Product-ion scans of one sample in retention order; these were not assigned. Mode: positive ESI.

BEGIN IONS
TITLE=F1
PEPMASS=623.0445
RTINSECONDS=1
289.9440 5
331.9535 8
351.9595 9
393.9723 18
413.9738 9
415.9747 14
455.9870 19
457.9870 7
475.9931 19
477.9904 42
540.0065 100
541.0068 14
558.0179 33
END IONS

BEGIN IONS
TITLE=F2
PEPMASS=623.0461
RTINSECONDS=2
289.9417 4
331.9524 8
351.9569 7
393.9730 20
413.9780 11
415.9729 14
455.9864 16
457.9834 7
475.9945 20
477.9905 32
478.9915 5
540.0048 100
541.0081 9
558.0178 37
END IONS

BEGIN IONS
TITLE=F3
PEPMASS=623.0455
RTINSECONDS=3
289.9458 6
331.9531 8
351.9621 7
393.9711 20
413.9755 14
415.9731 12
455.9876 18
457.9843 5
475.9949 18
477.9901 37
540.0060 100
541.0103 14
558.0168 31
END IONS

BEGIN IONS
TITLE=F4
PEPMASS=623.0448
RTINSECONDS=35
289.9431 5
331.9525 10
351.9623 5
393.9732 12
413.9813 8
415.9744 12
455.9882 14
457.9789 6
475.9971 19
477.9882 43
540.0061 100
541.0074 11
558.0151 32
559.0220 5
END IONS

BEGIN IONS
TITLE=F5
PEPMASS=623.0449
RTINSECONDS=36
331.9546 7
351.9609 8
353.9616 5
393.9709 16
395.9677 5
413.9773 13
415.9698 12
455.9890 17
475.9939 24
477.9893 36
478.9824 5
540.0058 100
541.0099 9
558.0193 32
END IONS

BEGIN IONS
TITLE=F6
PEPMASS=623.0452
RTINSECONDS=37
290.9242 5
331.9508 7
351.9612 8
393.9709 17
395.9675 6
413.9761 10
415.9741 11
455.9885 14
457.9822 5
475.9919 20
477.9885 32
540.0070 100
541.0114 10
558.0154 33
END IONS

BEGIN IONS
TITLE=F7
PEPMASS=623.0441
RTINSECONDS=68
331.9547 7
351.9637 7
393.9706 16
413.9757 13
415.9737 12
455.9886 13
457.9884 7
475.9927 17
477.9907 34
478.9872 5
540.0058 100
541.0063 12
558.0163 34
559.0192 5
END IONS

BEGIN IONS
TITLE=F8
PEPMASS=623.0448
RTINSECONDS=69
248.9819 5
331.9547 12
351.9588 6
393.9722 18
413.9780 8
415.9738 14
455.9853 16
457.9896 7
475.9945 23
477.9898 38
540.0057 100
541.0122 11
558.0173 35
559.0248 7
END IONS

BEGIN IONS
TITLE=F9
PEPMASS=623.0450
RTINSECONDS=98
331.9559 6
333.9505 6
351.9604 5
393.9719 17
413.9747 11
415.9711 14
455.9885 18
457.9825 7
475.9956 20
477.9882 35
478.9969 5
540.0061 100
541.0068 11
558.0178 28
END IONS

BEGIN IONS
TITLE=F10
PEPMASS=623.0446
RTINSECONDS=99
331.9563 9
351.9622 7
393.9706 19
395.9671 6
413.9793 11
415.9721 18
455.9865 20
457.9823 9
475.9946 22
477.9899 41
478.9816 5
540.0069 100
541.0118 13
558.0167 39
END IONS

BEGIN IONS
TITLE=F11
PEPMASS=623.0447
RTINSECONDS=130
125.9916 5
331.9546 13
351.9617 10
393.9709 22
395.9686 5
413.9784 9
415.9724 12
455.9858 16
457.9828 7
475.9941 21
477.9880 32
540.0071 100
541.0064 10
558.0187 30
END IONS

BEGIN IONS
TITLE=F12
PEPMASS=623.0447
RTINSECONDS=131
331.9543 7
351.9604 4
353.9592 6
393.9717 17
395.9653 4
413.9767 9
415.9713 9
455.9884 13
457.9851 6
475.9945 18
477.9879 31
540.0052 100
541.0103 11
558.0170 34
END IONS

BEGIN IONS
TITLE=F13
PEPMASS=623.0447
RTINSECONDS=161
289.9442 6
331.9533 16
351.9608 7
393.9699 21
413.9756 14
415.9728 15
455.9886 18
457.9861 6
475.9940 18
477.9907 47
478.9955 6
540.0060 100
541.0087 12
558.0156 36
END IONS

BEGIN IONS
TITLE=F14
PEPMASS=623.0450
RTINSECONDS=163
289.9442 8
291.9350 5
331.9569 7
351.9590 5
393.9709 17
413.9766 11
415.9749 13
455.9870 18
457.9782 5
475.9948 20
477.9870 41
540.0055 100
541.0079 16
558.0174 31
END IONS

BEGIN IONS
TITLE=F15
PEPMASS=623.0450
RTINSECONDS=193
269.9349 6
331.9574 10
351.9615 6
393.9697 18
413.9764 10
415.9700 15
455.9883 14
457.9856 6
475.9941 19
477.9902 31
478.9880 5
540.0061 100
541.0131 12
558.0165 34
END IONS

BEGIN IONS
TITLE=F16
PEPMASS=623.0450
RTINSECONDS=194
269.9368 4
331.9551 4
351.9612 7
393.9712 13
413.9751 7
415.9723 9
455.9876 16
457.9822 4
475.9925 14
477.9908 32
478.9887 4
540.0060 100
541.0065 9
558.0181 31
END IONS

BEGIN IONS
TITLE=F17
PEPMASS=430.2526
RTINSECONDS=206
81.0699 11
99.0448 20
102.0910 17
115.0399 22
123.1158 12
159.0649 54
160.0706 6
216.1225 100
217.1274 9
242.1352 9
351.8827 5
END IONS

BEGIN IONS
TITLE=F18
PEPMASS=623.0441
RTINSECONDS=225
331.9545 10
353.9576 6
373.9620 4
393.9721 20
413.9806 12
415.9716 12
455.9868 19
457.9834 6
475.9922 21
477.9901 38
540.0051 100
541.0107 11
558.0180 30
559.0188 6
END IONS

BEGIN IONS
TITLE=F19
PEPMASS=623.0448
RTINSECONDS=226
125.9914 5
269.9367 6
331.9520 13
393.9749 17
395.9648 5
413.9777 9
415.9709 10
455.9881 19
457.9865 7
475.9967 18
477.9889 37
540.0061 100
541.0076 15
558.0168 32
END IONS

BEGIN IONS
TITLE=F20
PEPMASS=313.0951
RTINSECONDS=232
92.0499 27
108.0442 80
110.0599 6
127.0501 5
141.0539 8
154.0612 11
156.0098 30
156.0769 100
157.0488 4
157.0762 6
173.0573 9
198.9325 6
230.0799 7
245.1053 11
END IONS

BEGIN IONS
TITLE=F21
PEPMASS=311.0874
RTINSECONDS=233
65.0385 5
92.0496 37
108.0444 59
109.0471 4
127.0515 5
141.0525 10
154.0611 15
156.0114 20
156.0768 100
157.0796 6
173.0581 14
218.0234 4
230.0801 5
245.1033 6
END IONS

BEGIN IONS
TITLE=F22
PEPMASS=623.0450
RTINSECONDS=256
289.9444 6
331.9536 10
353.9559 8
393.9726 22
395.9714 6
413.9760 12
415.9755 15
455.9872 17
457.9829 10
475.9962 20
477.9889 41
540.0065 100
541.0099 15
558.0171 41
END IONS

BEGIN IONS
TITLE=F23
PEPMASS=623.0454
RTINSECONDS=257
289.9491 5
331.9536 7
351.9611 8
393.9673 16
395.9641 8
413.9734 11
415.9736 15
455.9875 16
457.9854 7
475.9955 21
477.9895 44
540.0071 100
541.0070 16
558.0157 36
END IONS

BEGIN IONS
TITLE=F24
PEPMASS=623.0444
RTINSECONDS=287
269.9355 6
289.9448 8
331.9588 8
353.9549 6
393.9706 21
413.9754 7
415.9712 15
455.9875 17
457.9835 6
475.9945 20
477.9889 34
540.0051 100
541.0153 14
558.0186 35
END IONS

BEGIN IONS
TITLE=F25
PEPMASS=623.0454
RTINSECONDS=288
331.9565 7
351.9590 6
353.9588 5
373.9616 5
393.9706 20
413.9760 10
415.9747 14
455.9882 16
457.9819 5
475.9939 16
477.9883 38
540.0059 100
541.0084 10
558.0175 32
END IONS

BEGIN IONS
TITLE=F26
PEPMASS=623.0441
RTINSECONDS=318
290.9244 7
331.9528 9
333.9525 5
353.9590 5
393.9686 18
413.9799 11
415.9746 13
455.9908 17
475.9944 16
477.9902 27
478.9951 5
540.0072 100
541.0117 15
558.0150 33
END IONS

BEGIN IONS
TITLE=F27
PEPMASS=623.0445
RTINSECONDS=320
289.9423 6
331.9563 14
351.9540 6
393.9722 19
413.9758 13
415.9736 14
455.9881 17
457.9796 6
475.9943 22
477.9881 35
478.9913 7
540.0054 100
541.0099 13
558.0167 32
END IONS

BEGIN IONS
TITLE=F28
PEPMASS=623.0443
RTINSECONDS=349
331.9563 6
351.9623 6
393.9685 15
413.9786 7
415.9736 9
455.9852 17
457.9856 6
475.9958 18
477.9885 32
478.9908 6
540.0059 100
541.0063 10
558.0151 26
END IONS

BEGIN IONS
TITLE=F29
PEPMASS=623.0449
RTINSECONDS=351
331.9543 8
351.9609 6
353.9541 5
393.9721 20
413.9764 13
415.9731 12
416.9606 5
455.9870 22
457.9840 7
475.9952 20
477.9902 43
540.0074 100
541.0107 15
558.0165 37
END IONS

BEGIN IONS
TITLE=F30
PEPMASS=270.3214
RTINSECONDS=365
118.0441 16
120.0438 18
132.9264 22
184.2082 27
186.2229 100
187.2273 42
END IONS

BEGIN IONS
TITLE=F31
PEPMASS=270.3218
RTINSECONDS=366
86.1043 7
102.1271 18
114.9175 8
137.9026 6
184.2064 9
186.2221 100
187.2246 33
END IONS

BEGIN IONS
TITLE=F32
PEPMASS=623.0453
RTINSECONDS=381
331.9552 9
333.9497 4
351.9621 12
353.9582 7
393.9717 13
413.9749 10
415.9732 12
455.9867 14
475.9955 16
477.9900 32
478.9933 5
540.0060 100
541.0117 12
558.0177 35
END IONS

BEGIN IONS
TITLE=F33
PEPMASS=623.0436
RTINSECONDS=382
289.9441 7
331.9516 7
351.9604 5
393.9708 21
413.9786 11
415.9730 9
455.9859 19
457.9854 5
475.9951 14
477.9897 39
540.0062 100
541.0063 12
558.0170 35
559.0258 6
END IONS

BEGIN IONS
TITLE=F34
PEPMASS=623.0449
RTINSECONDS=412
289.9434 5
311.9474 6
331.9540 7
351.9593 5
353.9597 6
393.9758 16
413.9762 14
415.9724 13
455.9889 16
475.9921 17
477.9889 31
540.0068 100
541.0127 14
558.0193 38
END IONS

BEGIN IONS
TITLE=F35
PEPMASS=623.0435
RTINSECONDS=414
125.9913 5
289.9409 6
331.9521 10
351.9613 6
393.9678 14
395.9655 9
413.9757 15
415.9702 8
455.9872 17
475.9947 18
477.9899 38
540.0059 100
541.0077 7
558.0156 31
END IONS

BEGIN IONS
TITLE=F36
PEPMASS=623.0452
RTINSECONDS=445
289.9454 6
331.9540 8
393.9709 24
395.9665 4
411.9793 4
413.9786 10
415.9752 17
455.9911 18
475.9936 17
477.9908 41
478.9905 5
540.0064 100
541.0098 11
558.0192 34
END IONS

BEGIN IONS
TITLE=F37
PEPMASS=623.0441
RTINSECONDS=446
269.9386 5
331.9572 9
351.9578 10
373.9658 4
393.9708 19
413.9794 12
415.9772 13
455.9855 17
475.9949 15
477.9896 33
478.9820 5
540.0070 100
541.0090 12
558.0128 30
END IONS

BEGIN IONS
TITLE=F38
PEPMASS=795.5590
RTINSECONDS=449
99.9907 100
END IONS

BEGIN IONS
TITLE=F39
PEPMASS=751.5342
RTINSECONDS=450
129.0531 100
253.1440 92
END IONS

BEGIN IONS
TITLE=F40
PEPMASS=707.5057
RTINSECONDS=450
73.7740 92
498.2965 95
583.1718 100
END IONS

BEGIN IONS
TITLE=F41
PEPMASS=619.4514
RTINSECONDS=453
289.9475 7
351.9610 9
393.9725 19
395.9641 9
413.9755 14
415.9765 17
455.9879 20
457.9836 9
475.9938 14
477.9877 42
478.9903 7
540.0055 100
540.9984 10
558.0192 45
END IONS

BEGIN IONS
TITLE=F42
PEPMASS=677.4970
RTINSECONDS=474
434.7923 100
END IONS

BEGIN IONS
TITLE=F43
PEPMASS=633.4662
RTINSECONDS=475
82.9459 80
99.9874 100
237.1051 75
499.1342 65
END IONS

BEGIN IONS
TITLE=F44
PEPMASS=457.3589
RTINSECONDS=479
80.9486 100
180.1152 80
365.6025 100
END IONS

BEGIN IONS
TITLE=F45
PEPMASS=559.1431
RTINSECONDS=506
177.0540 55
223.0656 100
224.0627 57
286.0101 62
287.0115 58
301.2080 54
371.6745 56
404.2891 56
END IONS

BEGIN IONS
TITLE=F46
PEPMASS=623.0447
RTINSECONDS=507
291.9435 6
329.9564 5
331.9539 9
373.9648 8
393.9660 18
413.9806 15
415.9744 16
455.9904 18
457.9832 8
475.9949 16
477.9911 31
540.0064 100
541.0111 12
558.0170 41
END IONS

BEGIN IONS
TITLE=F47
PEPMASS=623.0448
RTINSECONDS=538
269.9369 6
351.9596 6
373.9688 5
393.9690 24
413.9753 9
415.9770 9
455.9874 16
457.9853 6
475.9944 24
477.9890 35
540.0058 100
541.0103 12
558.0187 42
602.0233 7
END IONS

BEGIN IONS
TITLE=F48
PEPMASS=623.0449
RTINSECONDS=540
289.9451 6
331.9524 10
393.9715 18
413.9754 7
415.9765 12
416.9617 6
455.9932 14
475.9942 19
476.9985 4
477.9890 25
540.0070 100
541.0038 11
558.0159 35
559.0314 4
END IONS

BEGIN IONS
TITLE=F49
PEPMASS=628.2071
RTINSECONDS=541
73.0489 11
223.0639 52
281.0537 13
285.0071 17
299.0622 30
300.0697 10
301.0576 9
355.0700 100
356.0672 41
357.0721 14
359.0279 23
371.1052 22
372.0961 12
429.0879 17
END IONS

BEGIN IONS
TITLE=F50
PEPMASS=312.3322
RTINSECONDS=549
57.0690 23
69.0698 48
81.0707 28
83.0859 100
88.0765 53
93.0667 27
95.0837 33
102.0916 71
107.0880 48
109.1027 27
114.0947 27
116.1109 42
121.1017 64
144.1353 26
END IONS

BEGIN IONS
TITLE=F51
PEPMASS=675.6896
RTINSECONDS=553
95.0861 4
97.1008 4
109.1010 3
111.1172 4
114.0922 4
135.1180 4
149.1329 4
170.1541 3
212.1998 3
303.3053 14
321.3136 23
322.3201 5
338.3420 100
339.3448 29
END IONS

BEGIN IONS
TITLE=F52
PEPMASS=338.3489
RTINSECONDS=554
69.0698 77
81.0699 49
83.0855 100
93.0701 52
95.0854 71
97.0648 49
97.1010 78
100.0757 38
107.0851 50
109.1012 34
111.0804 39
121.1014 50
135.1166 52
149.1321 32
END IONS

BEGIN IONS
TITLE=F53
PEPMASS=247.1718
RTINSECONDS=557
66.0348 6
83.0600 12
107.0608 15
124.0875 100
125.0862 5
148.0870 20
149.0862 7
END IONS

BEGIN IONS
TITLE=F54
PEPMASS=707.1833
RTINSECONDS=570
182.9003 40
299.0619 69
355.0772 76
356.0619 86
357.0673 100
374.0925 47
430.0865 54
END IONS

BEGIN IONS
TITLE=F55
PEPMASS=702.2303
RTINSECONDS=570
123.0410 14
223.0629 25
225.0425 11
281.0518 19
297.0917 11
299.0623 31
355.0697 100
356.0701 32
357.0734 13
359.0298 18
360.0252 12
371.1045 21
429.0892 29
430.0875 13
END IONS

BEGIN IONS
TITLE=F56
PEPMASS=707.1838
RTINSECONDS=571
124.0856 39
223.0617 37
268.9958 36
284.8089 45
300.0606 61
355.0702 100
356.0653 78
357.0692 94
359.0298 58
360.0318 61
361.0167 38
430.0894 39
431.1013 44
567.2822 36
END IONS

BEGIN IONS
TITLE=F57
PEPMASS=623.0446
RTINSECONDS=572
289.9456 6
331.9531 6
351.9604 9
353.9531 6
393.9725 14
413.9743 14
415.9726 7
455.9887 13
475.9930 19
477.9882 36
540.0075 100
541.0132 15
558.0175 32
602.0195 5
END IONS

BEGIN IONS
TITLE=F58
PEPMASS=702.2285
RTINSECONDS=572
149.0446 15
223.0646 24
225.0537 15
281.0488 19
285.0134 23
299.0609 22
341.0278 17
355.0705 100
356.0831 21
357.0652 16
359.0278 40
360.0355 15
371.1015 28
429.0892 24
END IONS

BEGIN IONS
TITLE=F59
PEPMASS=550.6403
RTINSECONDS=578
115.9651 48
158.9648 49
170.1150 42
184.8892 100
297.2552 58
311.0111 45
548.6429 42
END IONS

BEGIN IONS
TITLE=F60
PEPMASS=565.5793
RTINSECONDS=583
80.9469 8
109.1012 6
184.8887 11
281.2972 12
282.2800 72
283.2811 24
299.3068 14
309.3300 21
310.3118 100
311.3101 11
327.3389 19
328.3382 5
342.7821 5
360.3221 5
END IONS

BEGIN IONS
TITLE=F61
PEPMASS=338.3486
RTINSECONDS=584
67.0544 21
69.0699 60
79.0541 35
81.0699 43
83.0851 100
93.0694 46
95.0855 50
97.0650 28
97.1018 58
100.0756 45
107.0858 47
114.0897 24
121.1004 58
135.1167 43
END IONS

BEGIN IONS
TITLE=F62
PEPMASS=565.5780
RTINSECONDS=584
80.9482 5
82.9475 5
281.2955 16
282.2783 92
284.8148 4
299.3040 20
300.3085 5
309.3229 13
310.3105 100
311.3150 12
327.3381 31
328.3445 6
339.1836 5
563.3779 5
END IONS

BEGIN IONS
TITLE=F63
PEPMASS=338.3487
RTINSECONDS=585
69.0703 79
71.0854 42
79.0544 45
81.0705 38
83.0862 100
93.0693 59
95.0859 50
97.0646 37
97.1011 58
107.0852 39
114.0910 40
121.1007 50
135.1167 57
149.1324 38
END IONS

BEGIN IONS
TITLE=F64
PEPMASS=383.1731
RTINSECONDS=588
137.0637 6
162.9105 6
169.0459 6
184.8916 7
237.1097 6
295.1469 6
323.1497 10
325.1627 5
340.3571 100
341.3611 38
342.3628 9
381.2157 6
END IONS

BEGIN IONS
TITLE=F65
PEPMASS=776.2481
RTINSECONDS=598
223.0617 17
281.0530 27
285.0082 16
299.0595 39
355.0700 100
356.0668 32
357.0719 41
359.0267 49
371.1007 47
372.1021 24
373.1015 12
429.0896 33
430.0843 14
445.1222 13
END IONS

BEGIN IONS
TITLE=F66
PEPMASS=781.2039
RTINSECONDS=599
223.0623 40
300.0611 35
355.0721 85
356.0701 91
357.0690 100
359.0269 27
360.0276 43
361.0256 31
371.1046 36
372.1073 34
373.0995 59
429.0933 34
430.0905 36
431.0873 35
END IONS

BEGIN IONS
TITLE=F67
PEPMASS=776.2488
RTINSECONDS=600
223.0621 51
281.0494 20
285.0115 21
299.0609 45
300.0602 20
341.0131 20
355.0712 100
356.0712 46
357.0622 24
359.0301 32
371.1041 60
373.0930 25
429.0895 37
430.0871 18
END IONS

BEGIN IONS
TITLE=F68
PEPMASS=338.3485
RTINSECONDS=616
69.0696 99
79.0536 42
81.0698 78
83.0847 100
93.0696 90
95.0853 90
97.0641 52
97.1011 77
100.0758 56
107.0855 67
111.0796 50
114.0906 36
121.1005 36
135.1170 54
END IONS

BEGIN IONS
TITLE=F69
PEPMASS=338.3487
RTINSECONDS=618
69.0698 95
79.0544 28
81.0697 61
83.0858 100
93.0699 37
95.0855 63
97.0644 57
97.1016 59
100.0760 43
109.1011 37
111.0800 29
121.1008 30
135.1166 32
149.1317 36
END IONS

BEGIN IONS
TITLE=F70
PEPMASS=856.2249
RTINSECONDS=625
223.0657 23
225.0567 23
282.0508 19
297.0832 19
355.0721 89
356.0703 52
357.0669 100
361.0294 33
371.1065 39
372.1000 25
373.1017 60
430.0888 24
446.1264 22
448.1188 20
END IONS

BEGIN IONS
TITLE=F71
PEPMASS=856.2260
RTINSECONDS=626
285.0110 25
301.0607 24
355.0710 100
356.0715 71
357.0670 85
358.0703 31
359.0645 42
361.0276 22
371.1017 38
372.1029 47
373.1007 48
431.0847 55
445.1158 27
447.1191 39
END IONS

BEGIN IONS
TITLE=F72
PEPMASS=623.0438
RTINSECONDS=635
290.9272 6
331.9572 9
351.9592 8
393.9670 12
413.9785 7
415.9737 9
455.9875 13
457.9803 6
475.9888 16
477.9896 39
494.0071 6
540.0065 100
541.0068 15
558.0121 33
END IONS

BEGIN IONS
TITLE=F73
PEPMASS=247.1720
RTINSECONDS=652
66.0340 12
69.0719 5
107.0619 14
108.0614 7
124.0867 100
125.0883 6
135.9745 5
148.0833 6
165.1133 5
END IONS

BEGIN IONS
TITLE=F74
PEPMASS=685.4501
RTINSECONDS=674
685.3159 1
685.4357 100
END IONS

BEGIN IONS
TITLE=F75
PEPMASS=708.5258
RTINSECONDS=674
226.9513 10
439.2002 9
495.2650 41
496.2688 17
551.3295 64
552.3355 26
553.3305 6
607.3903 83
608.3916 51
609.4031 8
663.4503 100
664.4592 35
665.4656 8
705.5162 5
END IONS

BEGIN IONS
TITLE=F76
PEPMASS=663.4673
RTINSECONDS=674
90.9764 7
137.0549 5
226.9519 7
383.1366 5
439.1978 20
440.2099 6
495.2663 100
496.2702 23
497.2733 7
551.3302 66
552.3329 25
553.3303 8
607.3915 27
608.3971 15
END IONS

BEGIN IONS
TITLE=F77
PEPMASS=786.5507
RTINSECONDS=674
122.0965 32
123.1006 9
124.0862 100
125.0909 16
216.9196 7
226.9490 17
495.2674 9
551.3290 14
552.3196 14
607.3936 44
608.3987 16
663.4550 37
664.4586 28
665.4724 9
END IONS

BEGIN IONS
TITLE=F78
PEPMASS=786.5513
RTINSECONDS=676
122.0966 30
124.0875 100
125.0913 11
209.0778 4
226.9551 6
480.9938 4
523.2941 4
551.3309 17
552.3283 5
607.3893 29
608.3895 9
663.4565 20
664.4615 10
665.4564 5
END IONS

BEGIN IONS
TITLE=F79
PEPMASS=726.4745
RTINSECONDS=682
226.9525 4
685.4366 100
686.4387 44
687.4440 10
END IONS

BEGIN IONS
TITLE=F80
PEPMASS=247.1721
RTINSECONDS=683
59.9290 4
66.0342 7
83.0592 13
124.0865 100
148.0872 16
165.1138 6
189.1111 4
END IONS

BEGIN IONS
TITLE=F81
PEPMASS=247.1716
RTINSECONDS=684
66.0362 4
83.0612 6
107.0603 8
124.0866 100
125.0900 14
148.0862 26
END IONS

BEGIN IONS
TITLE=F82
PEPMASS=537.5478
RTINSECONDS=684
90.9744 7
123.0394 4
158.9637 6
163.0732 3
209.0853 4
223.0968 4
281.2945 14
282.2788 100
283.2832 17
299.3084 21
300.3035 4
335.1791 5
381.8015 6
535.3112 4
END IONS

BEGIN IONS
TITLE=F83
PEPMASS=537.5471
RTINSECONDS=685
158.9619 3
281.2966 16
282.2788 100
283.2846 19
299.3044 15
307.1563 3
336.7969 3
363.7912 3
END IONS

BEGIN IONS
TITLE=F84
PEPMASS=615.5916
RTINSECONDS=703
90.9778 53
123.0389 41
158.9616 100
160.9719 35
216.9205 52
325.1636 44
351.1783 35
END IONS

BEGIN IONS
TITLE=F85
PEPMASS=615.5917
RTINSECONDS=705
90.9760 82
158.9651 100
172.9822 52
175.0371 45
216.9216 84
237.1053 66
311.1471 45
312.9422 43
315.1885 49
613.3326 42
END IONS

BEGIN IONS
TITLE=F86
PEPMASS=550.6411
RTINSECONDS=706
80.9484 62
90.9797 91
158.9659 100
193.0817 62
209.0757 71
237.0998 58
267.1215 62
281.1350 48
298.3436 49
301.1082 46
415.2033 46
END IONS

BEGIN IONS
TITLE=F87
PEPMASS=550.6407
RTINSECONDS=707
80.9473 77
123.0423 71
132.9878 67
158.9657 89
181.0825 100
238.9438 57
279.1209 59
298.3455 87
305.1401 57
323.1444 73
351.1419 91
547.3412 61
547.4970 58
548.6917 48
END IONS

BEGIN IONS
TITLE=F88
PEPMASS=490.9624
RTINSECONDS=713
80.9480 18
82.9444 12
90.9762 93
123.0406 13
148.9809 32
158.9633 100
184.9794 13
209.0787 12
216.9218 65
218.9237 12
226.9515 47
251.1278 10
489.2952 28
489.3928 13
END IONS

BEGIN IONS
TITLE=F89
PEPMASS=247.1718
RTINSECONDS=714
66.0333 6
83.0611 12
107.0595 8
124.0868 100
125.0881 5
148.0848 17
165.1136 5
END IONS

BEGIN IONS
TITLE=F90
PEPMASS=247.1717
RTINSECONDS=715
83.0609 10
107.0595 10
124.0863 100
125.0891 6
148.0872 11
165.1138 3
END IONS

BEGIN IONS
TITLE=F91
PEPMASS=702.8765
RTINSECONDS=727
90.9765 9
158.9639 17
226.9518 100
227.9563 6
294.9362 5
362.9257 16
430.9129 12
END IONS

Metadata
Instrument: maXis
This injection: run type: blank
Project: IBD Severity Part 2 Human Samples
Keywords: Human, IBD, Fecal, Serum
